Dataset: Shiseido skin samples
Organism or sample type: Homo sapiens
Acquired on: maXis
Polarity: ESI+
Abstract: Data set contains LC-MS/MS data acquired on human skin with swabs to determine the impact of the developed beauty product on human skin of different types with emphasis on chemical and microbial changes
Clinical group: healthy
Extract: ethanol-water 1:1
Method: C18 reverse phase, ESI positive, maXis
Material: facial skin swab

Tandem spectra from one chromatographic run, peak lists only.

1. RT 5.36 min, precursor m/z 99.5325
79.019 | 63 / 80.021 | 10 / 80.996 | 20 / 88.024 | 100 / 91.032 | 11 / 91.991 | 4 / 97.029 | 62

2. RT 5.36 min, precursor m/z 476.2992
103.075 | 4 / 117.093 | 7 / 131.107 | 2 / 133.085 | 1 / 147.099 | 1 / 161.119 | 2 / 165.101 | 1 / 172.107 | 1 / 174.110 | 1 / 191.122 | 1
205.143 | 1 / 216.141 | 2 / 227.127 | 1 / 289.161 | 1 / 377.227 | 1 / 387.237 | 1 / 447.247 | 1 / 473.287 | 9 / 473.789 | 9 / 474.289 | 4
474.319 | 2 / 476.296 | 100

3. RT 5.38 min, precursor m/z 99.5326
79.019 | 100 / 87.012 | 13 / 88.024 | 79 / 90.006 | 10 / 90.901 | 6 / 97.029 | 36

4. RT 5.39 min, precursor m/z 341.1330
89.063 | 5 / 133.067 | 4 / 136.923 | 14 / 154.931 | 20 / 169.193 | 4 / 172.942 | 33 / 190.955 | 47 / 192.875 | 9 / 208.963 | 25 / 228.903 | 5
243.171 | 4 / 249.931 | 4 / 294.190 | 5 / 305.113 | 11 / 323.117 | 8 / 323.149 | 5 / 324.130 | 6 / 326.867 | 7 / 329.216 | 4 / 330.897 | 5
339.106 | 5 / 341.129 | 100

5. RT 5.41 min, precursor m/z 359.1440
136.921 | 14 / 154.930 | 11 / 172.943 | 12 / 184.940 | 8 / 190.953 | 33 / 192.951 | 7 / 202.953 | 5 / 208.965 | 13 / 241.149 | 4 / 243.164 | 4
261.173 | 6 / 262.917 | 4 / 273.918 | 4 / 305.112 | 11 / 310.897 | 4 / 323.119 | 14 / 328.906 | 4 / 338.890 | 4 / 341.130 | 98 / 342.145 | 15
343.132 | 8 / 359.142 | 100

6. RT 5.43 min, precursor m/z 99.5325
88.023 | 100 / 97.987 | 3

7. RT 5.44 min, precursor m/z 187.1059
83.088 | 34 / 95.981 | 6 / 113.989 | 88 / 138.999 | 39 / 144.000 | 15 / 144.088 | 23 / 150.008 | 50 / 150.921 | 36 / 152.953 | 7 / 154.055 | 7
155.017 | 23 / 168.017 | 100 / 169.022 | 18 / 170.957 | 25 / 173.024 | 65 / 174.804 | 24 / 175.132 | 7 / 181.119 | 28 / 183.174 | 42 / 184.176 | 29

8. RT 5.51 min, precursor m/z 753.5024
234.765 | 1 / 289.163 | 1 / 302.304 | 2 / 310.926 | 1 / 337.164 | 1 / 388.025 | 1 / 396.788 | 2 / 424.835 | 1 / 465.821 | 1 / 468.341 | 1
506.190 | 1 / 518.281 | 1 / 580.365 | 1 / 586.318 | 2 / 592.744 | 1 / 614.706 | 1 / 685.051 | 2 / 704.447 | 1 / 724.288 | 1 / 730.219 | 1
745.748 | 1 / 753.496 | 100

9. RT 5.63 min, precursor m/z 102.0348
79.017 | 23 / 84.962 | 75 / 88.024 | 31 / 91.025 | 40 / 97.032 | 100

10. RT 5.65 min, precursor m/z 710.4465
103.075 | 4 / 117.094 | 2 / 133.086 | 2 / 143.093 | 2 / 147.101 | 2 / 177.115 | 3 / 191.130 | 2 / 201.109 | 2 / 205.144 | 3 / 359.833 | 2
389.866 | 2 / 473.761 | 2 / 528.369 | 2 / 580.383 | 2 / 616.339 | 2 / 675.396 | 2 / 707.437 | 3 / 707.926 | 2 / 707.961 | 4 / 708.457 | 7
708.927 | 2 / 710.443 | 100

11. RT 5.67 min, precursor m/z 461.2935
81.032 | 3 / 101.058 | 4 / 117.094 | 5 / 131.104 | 3 / 153.101 | 3 / 158.106 | 2 / 172.115 | 2 / 186.130 | 2 / 199.096 | 4 / 205.163 | 3
231.123 | 3 / 249.173 | 2 / 262.152 | 3 / 305.115 | 3 / 349.198 | 3 / 374.828 | 3 / 402.258 | 3 / 450.463 | 3 / 458.278 | 4 / 458.787 | 10
459.315 | 3 / 461.289 | 100

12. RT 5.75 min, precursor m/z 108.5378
74.974 | 50 / 82.020 | 60 / 88.024 | 100 / 90.957 | 66 / 97.028 | 13 / 100.036 | 55

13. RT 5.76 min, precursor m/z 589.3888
103.076 | 43 / 117.091 | 100 / 131.108 | 24 / 133.086 | 44 / 147.100 | 57 / 161.121 | 27 / 191.054 | 11 / 191.124 | 14 / 205.141 | 19 / 209.122 | 12
210.103 | 11 / 251.994 | 11 / 263.190 | 25 / 363.786 | 16 / 387.237 | 11 / 423.280 | 11 / 494.827 | 13 / 551.099 | 13 / 565.334 | 14 / 586.353 | 16
587.333 | 41 / 587.832 | 43

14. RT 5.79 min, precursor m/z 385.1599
223.143 | 12 / 225.150 | 9 / 226.186 | 4 / 241.145 | 6 / 243.164 | 7 / 252.875 | 4 / 261.174 | 14 / 263.878 | 5 / 269.174 | 11 / 277.177 | 6
279.185 | 8 / 285.167 | 6 / 287.190 | 43 / 305.198 | 23 / 307.207 | 6 / 349.137 | 9 / 367.145 | 45 / 367.246 | 5 / 368.152 | 21 / 369.148 | 7
369.373 | 5 / 385.155 | 100

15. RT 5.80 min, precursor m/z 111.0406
74.979 | 40 / 79.016 | 100 / 88.021 | 94 / 97.030 | 93 / 100.036 | 91 / 108.146 | 11

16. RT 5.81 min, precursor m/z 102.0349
84.960 | 62 / 88.024 | 100 / 90.530 | 9 / 99.529 | 37

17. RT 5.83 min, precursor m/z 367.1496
208.142 | 4 / 211.959 | 7 / 223.132 | 7 / 225.150 | 10 / 241.155 | 6 / 242.145 | 6 / 243.162 | 32 / 259.157 | 10 / 260.162 | 4 / 261.177 | 25
267.163 | 7 / 269.184 | 6 / 279.184 | 9 / 287.189 | 57 / 288.195 | 6 / 289.835 | 4 / 303.181 | 5 / 305.203 | 36 / 306.209 | 7 / 321.126 | 5
349.134 | 18 / 367.147 | 100

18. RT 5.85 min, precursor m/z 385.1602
223.137 | 6 / 225.153 | 8 / 241.153 | 6 / 243.162 | 20 / 259.157 | 8 / 261.173 | 11 / 269.179 | 12 / 270.179 | 7 / 277.163 | 6 / 285.177 | 6
287.191 | 20 / 291.985 | 4 / 305.202 | 24 / 306.205 | 6 / 332.858 | 6 / 349.133 | 9 / 367.144 | 83 / 368.150 | 9 / 369.140 | 5 / 370.141 | 6
376.436 | 5 / 385.156 | 100

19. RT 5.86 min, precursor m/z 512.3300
81.033 | 3 / 89.061 | 4 / 103.076 | 3 / 117.092 | 16 / 129.097 | 3 / 147.104 | 3 / 194.122 | 4 / 216.137 | 4 / 245.149 | 3 / 302.870 | 3
329.210 | 3 / 363.800 | 3 / 391.226 | 2 / 431.883 | 3 / 463.288 | 4 / 497.103 | 2 / 500.791 | 3 / 507.508 | 9 / 509.311 | 8 / 509.830 | 3
509.984 | 3 / 512.325 | 100

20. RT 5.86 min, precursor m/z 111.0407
87.008 | 100 / 88.022 | 95 / 91.024 | 86

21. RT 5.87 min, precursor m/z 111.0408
79.017 | 100 / 88.024 | 58 / 88.105 | 2 / 91.032 | 25 / 91.072 | 20 / 92.129 | 5 / 98.982 | 6 / 99.109 | 5 / 100.034 | 43 / 109.035 | 6

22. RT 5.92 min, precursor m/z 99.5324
79.017 | 63 / 82.019 | 19 / 88.024 | 100 / 91.030 | 19 / 97.027 | 21

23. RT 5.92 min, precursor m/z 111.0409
79.022 | 31 / 81.524 | 25 / 89.526 | 31 / 90.351 | 14 / 90.526 | 53 / 90.717 | 7 / 93.478 | 10 / 98.519 | 8 / 99.530 | 100 / 100.509 | 35
100.532 | 28 / 100.808 | 12

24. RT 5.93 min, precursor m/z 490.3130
103.077 | 4 / 227.114 | 6 / 252.134 | 4 / 254.149 | 4 / 259.152 | 4 / 285.143 | 6 / 306.881 | 4 / 331.295 | 4 / 334.861 | 4 / 348.398 | 4
372.808 | 4 / 392.815 | 4 / 408.179 | 5 / 417.815 | 5 / 423.264 | 4 / 430.834 | 5 / 454.712 | 4 / 486.221 | 4 / 487.294 | 5 / 487.791 | 11
488.342 | 4 / 490.310 | 100

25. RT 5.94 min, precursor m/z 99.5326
79.020 | 53 / 82.022 | 10 / 88.025 | 51 / 97.008 | 6 / 97.029 | 100 / 97.087 | 11 / 98.028 | 8

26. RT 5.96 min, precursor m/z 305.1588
159.926 | 1 / 197.067 | 2 / 217.076 | 6 / 277.088 | 1 / 297.898 | 8 / 301.229 | 5 / 303.053 | 4 / 303.185 | 7 / 305.158 | 100

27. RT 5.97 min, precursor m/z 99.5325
79.019 | 38 / 79.106 | 8 / 80.995 | 21 / 88.024 | 100 / 91.027 | 21 / 97.029 | 61

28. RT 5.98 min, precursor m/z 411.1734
143.110 | 5 / 225.147 | 8 / 228.184 | 6 / 234.931 | 5 / 243.165 | 12 / 259.158 | 13 / 261.098 | 5 / 261.173 | 18 / 262.179 | 8 / 269.183 | 5
275.126 | 5 / 287.191 | 7 / 305.209 | 5 / 319.830 | 5 / 329.193 | 5 / 331.215 | 27 / 332.215 | 12 / 349.227 | 14 / 366.934 | 5 / 384.409 | 5
393.166 | 25 / 411.176 | 100

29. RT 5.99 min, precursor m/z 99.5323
79.019 | 40 / 80.993 | 10 / 88.024 | 100 / 88.042 | 17 / 90.968 | 2 / 97.030 | 48 / 97.133 | 5

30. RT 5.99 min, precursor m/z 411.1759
100.993 | 2 / 223.132 | 3 / 225.152 | 4 / 241.151 | 5 / 243.163 | 7 / 244.166 | 4 / 261.171 | 6 / 279.185 | 4 / 287.187 | 10 / 301.179 | 3
305.202 | 10 / 313.208 | 3 / 314.204 | 3 / 329.198 | 3 / 331.216 | 30 / 332.217 | 5 / 349.223 | 11 / 393.160 | 18 / 395.163 | 3 / 402.202 | 3
402.679 | 2 / 411.173 | 100
